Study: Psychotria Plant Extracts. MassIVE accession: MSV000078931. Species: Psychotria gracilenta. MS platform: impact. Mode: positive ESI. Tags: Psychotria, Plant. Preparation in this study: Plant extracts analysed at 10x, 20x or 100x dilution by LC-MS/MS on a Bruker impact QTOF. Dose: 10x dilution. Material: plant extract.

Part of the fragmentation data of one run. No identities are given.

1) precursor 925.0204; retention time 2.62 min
strong (>30%): 922.0079
medium (5-30%): 677.9784 678.9656 789.9868 790.9941 923.0129
weak (<5%): 175.9974 299.9330 321.9270 453.9464

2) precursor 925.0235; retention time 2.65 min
strong (>30%): 922.0110
medium (5-30%): 565.9676 677.9699 789.9854 923.0146
weak (<5%): 453.9512 657.9750 678.9721 790.9902

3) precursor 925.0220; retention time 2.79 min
strong (>30%): 922.0110 923.0143
medium (5-30%): 657.9825 677.9756 789.9931 790.9872
weak (<5%): 339.9421 565.9568 922.1439

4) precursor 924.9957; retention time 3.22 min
strong (>30%): 922.0108 923.0139
medium (5-30%): 247.9261 565.9591 677.9759 789.9894
weak (<5%): 321.9307 453.9424 563.9741 678.9701

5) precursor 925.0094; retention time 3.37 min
strong (>30%): 922.0108 923.0125
medium (5-30%): 341.9293 433.9335 565.9573 677.9689 789.9861
weak (<5%): 451.9386 453.9480 678.9663

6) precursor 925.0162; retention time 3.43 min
strong (>30%): 922.0089 923.0078
medium (5-30%): 565.9545 677.9801 789.9995
weak (<5%): 320.9104 454.9330 545.9716 678.9734 925.0080

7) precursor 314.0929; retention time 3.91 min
strong (>30%): 135.0308 152.0573
medium (5-30%): 98.9753 113.0900 115.0414 120.0777 133.0419 133.0602 153.0427 158.0927

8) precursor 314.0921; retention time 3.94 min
strong (>30%): 135.0303 152.0577
medium (5-30%): 97.0291 98.9753 110.0357 132.0459 145.0318 153.0409 163.0468 208.0615

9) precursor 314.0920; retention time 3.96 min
strong (>30%): 152.0569
medium (5-30%): 110.0335 132.0436 135.0313 145.0291 153.0423 153.0592 154.0401
weak (<5%): 95.8560 115.0862

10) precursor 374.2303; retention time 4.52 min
strong (>30%): 105.0336 179.0700
medium (5-30%): 112.0426 136.0753 167.0831 185.1675 197.0790 198.0788 235.9771 357.2225

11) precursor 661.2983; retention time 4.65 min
strong (>30%): 145.0287 160.0768 177.0554 205.1305
medium (5-30%): 177.0047 178.0578 215.2010 231.0956 405.1694 659.3735

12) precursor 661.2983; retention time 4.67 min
strong (>30%): 145.0289 160.0762 177.0549 205.1351
medium (5-30%): 120.0863 153.0567 178.0592 294.1118 328.1615 510.7840

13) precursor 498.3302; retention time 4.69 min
strong (>30%): 169.1334 197.1272 286.1730
medium (5-30%): 117.0333 130.0652 145.0264 177.0540 185.1653 198.1338 213.1599

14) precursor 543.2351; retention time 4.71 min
strong (>30%): 137.0592 151.0762 184.0794 186.0543 207.0694 212.0702 336.1218 337.1249
medium (5-30%): 187.0609 543.2315

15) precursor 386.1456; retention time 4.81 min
strong (>30%): 124.0408
medium (5-30%): 106.0323 110.0708 120.0800 125.0405 129.1082 200.9663 241.1078 294.1263 296.1333

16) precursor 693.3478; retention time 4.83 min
strong (>30%): 136.0756 187.1073 211.1438 233.1286 251.0996 261.1234 348.1526
medium (5-30%): 183.1487 330.1420 580.2546

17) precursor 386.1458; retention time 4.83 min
strong (>30%): 124.0396
medium (5-30%): 110.0732 117.0661 125.0422 129.1029 130.0644 139.1315 168.9847 170.0601 250.9848

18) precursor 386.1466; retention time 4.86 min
strong (>30%): 124.0401
medium (5-30%): 106.0304 112.1354 118.0710 119.0678 125.0400 129.1025 130.0656 139.1267 274.1594

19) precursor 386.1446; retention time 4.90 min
strong (>30%): 118.0700 124.0394 130.0658 159.0935 170.0576 274.1579
medium (5-30%): 106.0329 117.0610 131.0702 199.1083

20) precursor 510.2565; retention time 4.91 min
strong (>30%): 136.0764
medium (5-30%): 119.0491 129.1045 148.0757 159.0895 175.1161 189.0868 217.0894 250.1254 274.1832

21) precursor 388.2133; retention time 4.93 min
strong (>30%): 118.0693 120.0823 129.1013 130.0653 159.0916 170.0609
medium (5-30%): 132.0808 160.0908 183.1438 254.1470

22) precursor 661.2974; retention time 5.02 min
strong (>30%): 160.0756 177.0569 294.1129 339.1674 354.1315 498.1749 616.2386
medium (5-30%): 137.0600 295.1185 336.1203

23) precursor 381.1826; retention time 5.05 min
strong (>30%): 137.0591 151.0745 156.0827 170.0595 184.0775 186.0554 198.0551 212.0709 336.1234
medium (5-30%): 337.1247

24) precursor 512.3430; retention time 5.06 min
strong (>30%): 169.1336 185.1689 197.1285 203.1384
medium (5-30%): 120.0793 136.0761 170.1329 213.1581 263.1349 300.1968

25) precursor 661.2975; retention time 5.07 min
strong (>30%): 160.0765 161.0799 177.0542 294.1143 616.2393
medium (5-30%): 136.0762 137.0593 279.0886 339.1668 355.1356

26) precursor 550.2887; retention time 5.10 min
strong (>30%): 120.0810 177.1017 219.1426
medium (5-30%): 121.0822 143.1152 168.0751 233.1223 284.1259 353.1417 399.1189

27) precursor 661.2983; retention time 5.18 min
strong (>30%): 160.0768 177.0553
medium (5-30%): 145.0310 153.0534 161.0789 178.0576 306.1111 334.1068 339.1057 661.2931

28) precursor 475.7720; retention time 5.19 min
strong (>30%): 120.0826 130.0841 147.1106 162.0920 183.1516 207.1146 261.1230 343.2329
medium (5-30%): 169.1342 197.1289

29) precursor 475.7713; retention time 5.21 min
strong (>30%): 120.0819 136.0769 162.0922 183.1450 207.1128
medium (5-30%): 130.0884 144.0838 147.1127 169.1355 246.1823

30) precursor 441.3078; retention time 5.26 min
strong (>30%): 116.0715 185.1653 213.1562
medium (5-30%): 157.9475 177.0561 186.1666 203.0507 214.1575 229.1525 292.9936

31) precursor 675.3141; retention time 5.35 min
strong (>30%): 160.0752 177.0556
medium (5-30%): 145.0300 146.0612 153.0524 161.0790 175.0384 273.1237 277.0949 294.1103

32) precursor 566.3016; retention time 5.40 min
strong (>30%): 566.2943
medium (5-30%): 145.0350 160.0808 169.0571 186.0893 187.1432 231.0352 254.1477 437.2033 495.2575

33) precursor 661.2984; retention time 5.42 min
strong (>30%): 160.0769 177.0558
medium (5-30%): 137.0598 145.0275 153.0571 161.0739 178.0582 205.1335 308.1346 339.1702

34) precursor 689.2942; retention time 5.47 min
strong (>30%): 336.1206 364.1154
medium (5-30%): 182.0601 228.0712 322.1026 337.1243 382.1249 571.2245 589.2390 689.2858

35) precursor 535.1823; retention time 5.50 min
strong (>30%): 120.0819 145.0276 177.0552
medium (5-30%): 117.0344 119.0570 136.0739 175.0338 201.0572 350.1411 352.1737

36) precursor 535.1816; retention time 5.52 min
strong (>30%): 145.0274 147.0478 177.0536
medium (5-30%): 117.0314 133.0326 136.0716 137.0606 149.0622 178.0577 249.1499

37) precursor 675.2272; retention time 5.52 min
strong (>30%): 145.0274 177.0543 675.2210
medium (5-30%): 173.1311 178.0536 322.1031 325.1122 336.1231 575.1779 576.1840

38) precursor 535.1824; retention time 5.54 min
strong (>30%): 145.0306 177.0554
medium (5-30%): 120.0821 133.0281 146.0285 147.0471 149.0583 178.0604 295.0894 325.1100

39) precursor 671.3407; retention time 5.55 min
strong (>30%): 173.0903 177.0568
medium (5-30%): 145.0301 174.1042 178.0603 189.8306 199.0802 201.0499 406.1559 456.7431

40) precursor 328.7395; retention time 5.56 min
strong (>30%): 129.1036
medium (5-30%): 96.0849 113.1111 120.0798 125.1061 160.0783 186.1257 192.9334 271.2232 299.2125

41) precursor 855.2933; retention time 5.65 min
strong (>30%): 207.0651
medium (5-30%): 147.0458 175.0429 176.0456 177.0553 208.0685 291.0842 351.1103 352.1133 369.1172

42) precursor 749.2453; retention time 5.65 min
strong (>30%): 175.0393 207.0655
medium (5-30%): 208.0683 337.0613 351.1027 355.0652 369.1140 423.0939 441.1054 525.1233

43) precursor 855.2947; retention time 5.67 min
strong (>30%): 207.0642
medium (5-30%): 147.0465 175.0393 176.0428 208.0718 291.0865 351.1097 369.1166 370.1205 509.1627

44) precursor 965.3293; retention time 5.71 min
strong (>30%): 177.0545 207.0665 479.1508 509.1618
medium (5-30%): 339.1101 361.0884 379.1032 391.0997 480.1523 510.1696

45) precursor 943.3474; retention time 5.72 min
strong (>30%): 177.0547 207.0653 339.1062 369.1178
medium (5-30%): 127.0377 175.0403 178.0579 208.0680 321.0978 351.1066

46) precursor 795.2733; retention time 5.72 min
strong (>30%): 145.0299 177.0542 339.1083
medium (5-30%): 99.9936 117.0372 169.0931 261.0806 261.1950 306.1517 322.0963

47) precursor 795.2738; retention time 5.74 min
strong (>30%): 177.0556
medium (5-30%): 127.0376 145.0268 147.0488 150.0592 159.0925 178.0610 321.0954 339.1056 479.1517

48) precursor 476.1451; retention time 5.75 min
strong (>30%): 145.0297 177.0559
medium (5-30%): 117.0338 146.0321 149.0604 178.0580 379.1016
weak (<5%): 199.0361 361.0913

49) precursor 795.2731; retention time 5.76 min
strong (>30%): 177.0561
medium (5-30%): 97.0337 127.0395 171.1101 178.0621 238.0699 243.0441 323.0491 339.1087 405.1123

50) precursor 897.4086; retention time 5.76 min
strong (>30%): 441.2459 479.1518
medium (5-30%): 177.0551 333.0778 339.1083 439.2280 440.2299 442.2502 443.2517 445.2041

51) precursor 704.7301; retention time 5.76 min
strong (>30%): 177.0557
medium (5-30%): 109.0296 127.0395 184.0784 336.1225 337.1219 340.1017 361.0924 364.1093 613.1855

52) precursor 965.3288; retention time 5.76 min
strong (>30%): 177.0547 479.1506 509.1621
medium (5-30%): 207.0652 303.1297 339.1064 361.0949 480.1553 729.2024 965.3315

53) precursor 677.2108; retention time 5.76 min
strong (>30%): 177.0543
medium (5-30%): 97.0326 127.0409 145.0297 159.0927 178.0580 261.0710 299.0831 323.0871 339.1084

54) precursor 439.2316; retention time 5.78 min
strong (>30%): 439.2274
medium (5-30%): 134.1114 203.0496 220.1281 234.8137 259.1665 277.1742 326.0322 369.1850 437.2656

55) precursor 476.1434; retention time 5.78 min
strong (>30%): 117.0331 145.0298 149.0604 177.0551
medium (5-30%): 173.1320 178.0584 199.0375 201.0563 361.0897 379.0995

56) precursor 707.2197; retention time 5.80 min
strong (>30%): 109.0267 127.0392 177.0562 355.1178
medium (5-30%): 115.0397 207.0677 243.0553 302.1157 323.0956 324.1009

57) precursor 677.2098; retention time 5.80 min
strong (>30%): 177.0545
medium (5-30%): 145.0261 178.0559 208.0700 261.0785 283.0969 311.0933 339.1061 353.1092 381.1776

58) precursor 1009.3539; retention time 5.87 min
strong (>30%): 391.1007 509.1626
medium (5-30%): 207.0659 229.0469 392.1041 409.1108 510.1668 511.1649 523.1776 524.1804

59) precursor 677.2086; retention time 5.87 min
strong (>30%): 127.0398 145.0497 293.0828
medium (5-30%): 109.0259 177.0524 243.0493 265.0849 297.1098 325.1071 353.0989

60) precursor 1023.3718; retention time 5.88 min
strong (>30%): 207.0660 523.1761
medium (5-30%): 208.0679 351.1070 369.1160 391.0972 409.1106 524.1820 525.1426 525.1841

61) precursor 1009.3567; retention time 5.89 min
strong (>30%): 207.0663 391.1009 409.1117 509.1636
medium (5-30%): 229.0467 392.1025 410.1135 510.1661 511.1690 523.1780

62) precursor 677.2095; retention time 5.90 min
strong (>30%): 109.0301 127.0404 325.1031 353.1010
medium (5-30%): 101.0230 177.0541 243.0483 265.0836 293.0858 307.1031

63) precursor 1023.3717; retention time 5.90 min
strong (>30%): 207.0654 523.1768 524.1777
medium (5-30%): 175.0396 208.0685 351.1070 369.1170 391.0994 409.1135 525.1410

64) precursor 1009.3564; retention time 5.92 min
strong (>30%): 207.0655 391.0993 509.1631
medium (5-30%): 392.1026 409.1111 510.1659 523.1772 524.1831
weak (<5%): 410.1145 511.1667

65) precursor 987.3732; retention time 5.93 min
strong (>30%): 207.0654 369.1178
medium (5-30%): 175.0397 208.0677 225.0767 370.1215
weak (<5%): 263.0883 351.1098 352.1124 493.1671

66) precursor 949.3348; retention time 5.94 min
strong (>30%): 177.0552 361.0893 479.1529 493.1674
medium (5-30%): 178.0575 339.1082 362.0921 379.1000 480.1553 494.1710

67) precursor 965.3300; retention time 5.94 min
strong (>30%): 493.1678 509.1637
medium (5-30%): 177.0555 207.0653 361.0880 391.0991 409.1093 479.1539 494.1711 510.1646

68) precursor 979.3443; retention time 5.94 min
strong (>30%): 177.0537 207.0667 379.0977 391.1001 479.1517 509.1604 510.1620 523.1734
medium (5-30%): 409.1110 493.1681

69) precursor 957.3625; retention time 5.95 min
strong (>30%): 177.0546 207.0657 321.0990 339.1075 369.1204 493.1605
medium (5-30%): 175.0393 178.0607 208.0674 351.1057

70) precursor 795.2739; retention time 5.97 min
strong (>30%): 177.0549
medium (5-30%): 127.0400 145.0288 178.0569 179.0699 339.1092
weak (<5%): 311.0953 321.0970 340.1109 353.1003

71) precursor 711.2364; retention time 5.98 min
strong (>30%): 177.0543
medium (5-30%): 145.0294 178.0564 233.0121 251.0246 293.0319 307.0491 353.0584 495.1115 513.1210

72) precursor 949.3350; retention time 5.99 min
strong (>30%): 177.0549 361.0876 479.1512 493.1681
medium (5-30%): 199.0356 321.0972 362.0918 379.0986 480.1544 494.1711

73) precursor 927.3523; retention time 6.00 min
strong (>30%): 177.0541 339.1066
medium (5-30%): 145.0273 178.0591 321.0988 923.0227 924.0064
weak (<5%): 149.0628 322.0989 405.0986

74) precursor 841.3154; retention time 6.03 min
strong (>30%): 177.0551
medium (5-30%): 105.0347 127.0365 145.0269 178.0581 231.0652 249.0695 267.0869 321.0966 339.1063

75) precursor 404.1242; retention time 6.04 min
strong (>30%): 105.0344
medium (5-30%): 106.0376 127.0389 175.0063 179.0005 211.0327 235.0251 267.0918 289.0655 307.0759

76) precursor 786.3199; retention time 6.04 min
strong (>30%): 407.1314
medium (5-30%): 105.0340 267.0869 289.0666 307.0770
weak (<5%): 106.0362 127.0380 249.0713 402.1716 541.1530

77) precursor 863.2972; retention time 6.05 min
strong (>30%): 177.0535 361.0905 407.1282 479.1490
medium (5-30%): 127.0426 295.0991 408.1327 480.1517 507.6979 672.4023

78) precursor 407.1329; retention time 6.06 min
strong (>30%): 105.0347
medium (5-30%): 106.0360 109.0274 119.0851 127.0386 175.9603 192.9527 289.0654 305.0316 307.0793

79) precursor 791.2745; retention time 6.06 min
strong (>30%): 407.1323
medium (5-30%): 121.0150 128.0347 191.0746 289.0700 353.1092 408.1399 430.8880 454.2621 789.4902

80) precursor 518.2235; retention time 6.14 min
strong (>30%): 175.0387 207.0654 208.0696
medium (5-30%): 119.0489 147.0441 148.0474 176.0448 263.0925 281.0236 305.0305

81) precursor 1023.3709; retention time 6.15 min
strong (>30%): 391.0992 409.1122 523.1799
medium (5-30%): 207.0641 208.0654 369.1222 392.1064 524.1791 525.1815
weak (<5%): 410.1134

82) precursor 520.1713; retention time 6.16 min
strong (>30%): 175.0403 207.0653 409.1110
medium (5-30%): 119.0516 147.0439 201.0557 208.0675 229.0497 230.0583 391.1032

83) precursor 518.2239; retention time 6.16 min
strong (>30%): 147.0440 175.0396 207.0655
medium (5-30%): 201.0508 245.0629 265.0838 290.0607 293.0771 305.0794 337.1136

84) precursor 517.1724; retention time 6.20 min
strong (>30%): 137.0599 201.0548 265.0892 277.0851 290.0567 293.0860 305.0830 307.0972 325.1083 337.1057

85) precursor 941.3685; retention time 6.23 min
strong (>30%): 177.0553
medium (5-30%): 145.0297 178.0583 339.1075 340.1089
weak (<5%): 127.0400 321.0977

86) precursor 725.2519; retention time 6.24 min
strong (>30%): 177.0551
medium (5-30%): 127.0397 145.0316 178.0574 233.0166 275.0288 365.1011 509.1375 510.1270 527.1399

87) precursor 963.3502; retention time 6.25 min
strong (>30%): 177.0534 493.1667
medium (5-30%): 178.0613 321.0931 339.1042 361.0890 362.0933 379.1002 494.1715 495.1722

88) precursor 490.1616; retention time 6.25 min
strong (>30%): 145.0284 177.0552
medium (5-30%): 134.0353 146.0318 178.0579 199.0368 361.0870 379.0999
weak (<5%): 149.0644 207.0632

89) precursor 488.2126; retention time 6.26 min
strong (>30%): 145.0281 177.0540
medium (5-30%): 136.0451 160.0555 173.1284 178.0583 190.0909 192.1463 293.0242 300.1155

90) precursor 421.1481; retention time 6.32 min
strong (>30%): 105.0352
medium (5-30%): 97.0294 106.0429 144.9832 225.0484 245.0079 289.0704 290.0732 307.0826 421.1524

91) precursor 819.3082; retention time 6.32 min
strong (>30%): 421.1471
medium (5-30%): 105.0340 267.0859 289.0677 307.0801 422.1495 423.1523
weak (<5%): 167.0318 249.0768 425.1609

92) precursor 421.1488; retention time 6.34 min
strong (>30%): 105.0348
medium (5-30%): 106.0361 127.0411 235.0235 289.0640 307.0768
weak (<5%): 97.0291 280.3044 330.8150 368.9064

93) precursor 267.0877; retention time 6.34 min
strong (>30%): 105.0339
medium (5-30%): 97.0325 104.9862 106.0391 106.0595 107.0395 109.0275 132.9569 177.0127 179.0069

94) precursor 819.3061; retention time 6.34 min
strong (>30%): 105.0350 421.1450
medium (5-30%): 251.1077 269.1092 282.2337 289.0717 307.0808 422.1544 443.1452 566.1494

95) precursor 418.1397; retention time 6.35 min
strong (>30%): 105.0341
medium (5-30%): 97.0914 155.0705 160.9894 193.0159 219.0134 244.9829 253.0282 267.0896 307.0732

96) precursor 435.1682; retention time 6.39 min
strong (>30%): 265.0433 267.0582 269.0575 277.0589
medium (5-30%): 125.9990 150.9947 163.0192 166.9699 249.0516 268.0582

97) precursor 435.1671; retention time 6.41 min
strong (>30%): 267.0572 269.0585 279.0531
medium (5-30%): 103.0530 131.0505 150.9905 168.9665 221.9964 265.0426 277.0547

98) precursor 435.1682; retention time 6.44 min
strong (>30%): 265.0428 267.0586 268.0637 269.0544 277.0531
medium (5-30%): 125.9998 135.9927 151.1234 275.0372 279.0501

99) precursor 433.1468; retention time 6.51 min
strong (>30%): 131.0504
medium (5-30%): 103.0516 109.0339 147.0517 158.0704 170.0654 182.9672 187.0713 315.0769 334.1033

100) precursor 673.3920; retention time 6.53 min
strong (>30%): 185.0473 511.3386 673.3884
medium (5-30%): 145.0600 161.1328 276.9360 475.6721 512.3459 557.1711 558.1708
